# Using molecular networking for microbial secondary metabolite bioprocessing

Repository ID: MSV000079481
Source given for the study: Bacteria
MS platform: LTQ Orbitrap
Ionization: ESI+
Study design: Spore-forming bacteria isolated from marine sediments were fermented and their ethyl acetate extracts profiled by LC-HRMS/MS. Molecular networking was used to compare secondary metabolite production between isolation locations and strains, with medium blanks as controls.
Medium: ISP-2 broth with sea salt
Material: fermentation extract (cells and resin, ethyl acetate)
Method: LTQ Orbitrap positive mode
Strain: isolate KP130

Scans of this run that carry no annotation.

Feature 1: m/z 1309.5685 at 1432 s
517.228:538
603.265:820
689.301:797
775.337:862
861.373:782
947.410:528
1033.447:543
1119.482:417
1205.515:404
1223.530:1000

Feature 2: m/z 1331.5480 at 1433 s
625.247:723
711.283:847
797.320:955
883.356:1000
969.392:925
987.403:666
1055.430:909
1141.465:885
1227.502:864
1245.514:764

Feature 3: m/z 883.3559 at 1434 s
273.818:279
367.136:240
453.173:503
539.210:748
625.246:889
626.249:170
711.283:719
712.285:172
797.319:1000
798.324:304

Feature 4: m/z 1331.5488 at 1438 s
625.247:701
711.284:816
797.320:942
883.357:1000
901.368:669
969.393:933
1055.430:901
1141.466:844
1227.503:819
1245.514:791

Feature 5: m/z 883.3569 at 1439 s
273.819:510
367.137:161
453.173:394
539.210:640
540.211:136
625.247:835
626.251:141
711.283:707
797.319:1000
798.324:307

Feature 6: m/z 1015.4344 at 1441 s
557.220:462
567.241:664
643.257:628
653.278:935
729.294:653
739.314:983
815.330:667
825.351:944
901.367:423
911.388:1000

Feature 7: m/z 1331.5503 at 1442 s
625.246:652
711.282:798
797.319:900
883.355:1000
969.392:897
987.402:635
1055.428:845
1141.464:868
1227.501:838
1245.513:736

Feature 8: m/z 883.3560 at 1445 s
367.136:365
453.173:617
539.209:824
540.213:198
625.246:895
626.250:223
711.282:814
712.285:218
797.319:1000
798.323:350

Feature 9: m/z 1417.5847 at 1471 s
625.246:688
711.282:819
797.319:978
883.355:1000
969.392:966
1055.429:982
1141.465:905
1227.501:890
1313.538:836
1331.549:810

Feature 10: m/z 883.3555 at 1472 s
273.818:346
367.136:272
453.172:520
539.209:807
625.246:837
626.248:178
711.282:717
712.285:192
797.319:1000
798.322:317

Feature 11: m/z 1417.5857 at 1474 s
625.247:677
711.283:767
797.319:907
883.356:1000
969.392:967
1055.429:965
1141.465:967
1227.501:886
1313.538:834
1331.549:809

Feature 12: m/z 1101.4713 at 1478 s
567.241:513
643.257:570
653.277:773
729.293:631
739.313:860
815.329:661
825.350:992
901.366:630
911.387:1000
997.422:990

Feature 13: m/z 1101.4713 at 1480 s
567.241:485
643.257:601
653.278:823
729.293:656
739.314:866
815.330:725
825.351:1000
901.367:620
911.388:980
997.423:942

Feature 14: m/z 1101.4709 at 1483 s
567.241:505
643.258:569
653.278:750
729.294:646
739.314:903
815.331:691
825.351:990
901.367:640
911.388:1000
997.424:913

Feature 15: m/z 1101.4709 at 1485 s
567.240:519
643.258:657
653.278:801
729.292:583
739.314:850
815.329:671
825.350:858
901.367:611
911.388:1000
997.423:912

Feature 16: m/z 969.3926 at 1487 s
367.136:301
453.173:504
539.209:733
625.246:878
711.282:811
712.286:246
797.319:772
798.323:279
883.356:1000
884.359:414

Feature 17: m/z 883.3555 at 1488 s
273.818:343
367.136:259
453.173:511
539.209:788
625.246:885
626.248:208
711.282:809
712.286:228
797.319:1000
798.323:343

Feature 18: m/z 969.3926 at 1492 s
367.136:321
453.173:498
539.210:746
625.247:862
626.250:228
711.283:784
797.319:772
798.323:250
883.356:1000
884.360:380

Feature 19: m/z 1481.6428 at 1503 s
517.227:406
603.264:598
689.301:573
775.336:617
861.374:683
947.409:598
1033.445:457
1205.518:434
1377.591:439
1395.602:1000

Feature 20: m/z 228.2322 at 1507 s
88.076:99
102.091:200
116.107:110
130.123:58
135.117:17
144.138:44
158.154:39
172.169:47
186.185:61
228.232:1000

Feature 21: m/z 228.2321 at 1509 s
88.076:159
102.091:265
116.107:154
130.122:91
135.117:19
144.138:61
158.154:55
172.169:66
186.185:85
228.231:1000

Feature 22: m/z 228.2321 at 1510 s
88.076:132
102.091:246
116.107:142
130.123:73
135.117:21
144.138:64
158.154:51
172.169:65
186.185:69
228.232:1000

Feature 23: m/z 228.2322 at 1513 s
88.076:117
102.091:224
116.107:120
130.122:70
135.117:21
144.138:50
158.154:48
172.169:54
186.185:68
228.231:1000

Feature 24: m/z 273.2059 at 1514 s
139.112:49
149.096:41
185.117:108
203.127:330
217.143:570
259.190:1000

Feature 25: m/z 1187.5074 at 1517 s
653.278:650
729.293:617
739.313:824
815.330:722
825.350:960
901.366:688
911.387:969
987.402:646
997.422:999
1083.460:1000

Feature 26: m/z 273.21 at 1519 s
139.112:37
149.096:35
185.117:97
203.128:318
217.143:567
259.190:1000

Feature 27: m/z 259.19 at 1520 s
100.030:26
108.879:22
124.160:28
125.928:24
164.061:26
185.117:68
203.128:364
207.900:24
252.171:26
259.190:1000

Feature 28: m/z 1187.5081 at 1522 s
653.278:662
729.293:634
739.313:812
815.329:713
825.350:906
901.366:771
911.387:956
987.402:614
997.422:973
1083.458:1000

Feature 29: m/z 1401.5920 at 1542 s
781.324:680
867.361:837
953.397:957
987.403:739
1039.433:1000
1073.438:726
1125.469:946
1159.474:674
1211.507:949
1297.542:994

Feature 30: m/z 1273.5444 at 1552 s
739.313:713
815.329:690
825.350:909
901.366:735
911.387:979
987.402:722
997.422:946
1073.438:623
1083.459:1000
1169.495:991

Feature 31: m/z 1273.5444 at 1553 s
739.313:771
815.329:722
825.350:891
901.366:774
911.387:1000
987.402:759
997.422:984
1073.438:637
1083.459:981
1169.496:961

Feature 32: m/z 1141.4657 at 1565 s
453.173:400
539.209:572
625.246:838
711.281:909
797.318:902
883.355:913
969.390:822
970.394:379
1055.427:1000
1056.430:455

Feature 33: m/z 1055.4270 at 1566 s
453.173:316
539.210:507
625.247:811
711.283:908
797.319:824
798.322:232
883.356:829
884.360:257
969.392:1000
970.396:426

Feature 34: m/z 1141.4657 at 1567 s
453.173:393
539.209:546
625.246:821
711.282:901
797.319:917
883.355:875
884.359:368
969.391:821
1055.428:1000
1056.431:463

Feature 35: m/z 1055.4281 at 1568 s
453.173:342
539.210:504
625.246:857
711.283:830
797.319:835
798.325:272
883.356:824
884.358:308
969.391:1000
970.395:442

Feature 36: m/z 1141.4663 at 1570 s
453.173:413
539.209:540
625.246:808
711.282:880
797.319:899
883.355:915
884.359:334
969.391:780
1055.428:1000
1056.431:457

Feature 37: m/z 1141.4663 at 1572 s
453.173:380
539.209:543
625.246:779
711.282:896
797.319:869
883.355:905
884.359:394
969.391:889
1055.428:1000
1056.430:513

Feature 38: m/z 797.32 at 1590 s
273.819:629
281.100:202
367.136:381
453.173:751
539.210:801
540.214:211
625.246:801
711.282:1000
712.285:260
754.299:196

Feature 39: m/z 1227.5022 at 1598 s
453.173:372
539.209:507
625.246:732
711.282:866
797.319:939
883.356:954
969.392:867
1055.429:809
1141.465:1000
1142.469:497

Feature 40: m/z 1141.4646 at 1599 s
453.173:329
539.209:421
625.246:725
711.282:840
797.318:866
883.355:972
969.391:810
970.394:311
1055.428:1000
1056.430:436

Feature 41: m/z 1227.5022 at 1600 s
539.209:512
625.246:756
711.282:878
797.319:954
883.356:981
969.392:903
1055.429:833
1056.431:409
1141.465:1000
1142.469:517

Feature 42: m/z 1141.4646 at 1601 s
453.173:316
539.209:410
625.246:686
711.282:790
797.318:822
883.355:925
969.391:834
970.395:322
1055.427:1000
1056.429:444

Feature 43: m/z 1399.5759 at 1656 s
625.246:640
711.282:746
797.318:913
883.355:1000
969.391:996
1055.427:946
1141.463:899
1227.500:853
1313.536:983
1314.539:586

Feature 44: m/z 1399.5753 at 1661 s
625.246:601
711.282:726
797.319:876
883.355:952
969.391:899
1055.428:918
1141.464:860
1227.501:808
1313.537:1000
1314.540:609

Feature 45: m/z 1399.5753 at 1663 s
625.247:637
711.283:753
797.320:914
883.356:933
969.392:1000
1055.430:890
1141.466:899
1227.502:820
1313.539:972
1314.542:605

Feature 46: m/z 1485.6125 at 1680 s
711.283:664
797.319:854
883.356:976
969.392:979
1055.429:945
1141.465:928
1227.501:919
1313.538:841
1399.574:1000
1400.577:612

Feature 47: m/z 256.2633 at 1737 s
88.076:243
102.091:306
116.107:199
130.123:116
158.154:123
172.169:133
186.185:165
200.200:157
214.216:218
256.263:1000

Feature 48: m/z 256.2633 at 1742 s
88.076:282
102.091:388
116.107:247
130.122:139
158.154:124
172.169:172
186.185:152
200.200:154
214.216:214
256.263:1000

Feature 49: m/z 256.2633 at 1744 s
88.076:289
102.091:353
116.107:252
130.122:137
158.154:121
172.169:160
186.185:130
200.200:158
214.216:215
256.263:1000

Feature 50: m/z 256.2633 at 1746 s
88.076:730
102.091:843
116.107:586
130.123:324
158.154:322
172.169:351
186.185:423
200.200:406
214.216:565
256.263:1000

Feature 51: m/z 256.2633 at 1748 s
88.076:812
102.091:1000
116.107:610
130.123:327
144.138:286
158.154:355
172.169:448
186.185:481
200.201:418
214.216:639

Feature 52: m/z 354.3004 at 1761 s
135.117:93
199.251:92
247.242:1000
265.252:995
273.818:609
308.294:705
313.145:103
329.372:92
330.328:132
336.289:629

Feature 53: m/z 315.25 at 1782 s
139.112:35
185.117:145
203.127:429
259.190:1000

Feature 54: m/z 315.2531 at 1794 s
185.117:111
203.127:377
259.190:1000
273.818:70

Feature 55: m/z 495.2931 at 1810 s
195.063:154
273.818:146
281.100:419
282.103:41
323.219:323
324.222:41
409.256:1000
410.259:210

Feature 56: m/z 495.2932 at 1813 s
195.063:163
273.818:211
281.100:405
282.102:42
284.078:42
323.219:258
324.223:45
329.378:44
409.256:1000
410.259:197

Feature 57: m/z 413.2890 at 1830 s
175.060:135
199.243:34
252.165:42
257.248:47
264.102:40
273.818:280
284.079:42
301.141:214
313.274:1000
314.277:205

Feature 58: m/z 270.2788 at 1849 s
88.076:773
102.091:1000
116.107:790
130.123:500
158.154:433
172.169:530
186.185:699
200.200:570
214.216:718
228.232:746

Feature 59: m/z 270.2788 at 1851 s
88.076:745
102.091:1000
116.107:638
130.123:401
158.154:411
172.169:524
186.185:632
200.201:542
214.216:583
228.232:735

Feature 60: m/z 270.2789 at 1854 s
88.076:632
102.091:1000
116.107:573
130.123:338
158.154:483
172.169:490
186.185:615
200.200:517
214.216:480
228.232:641
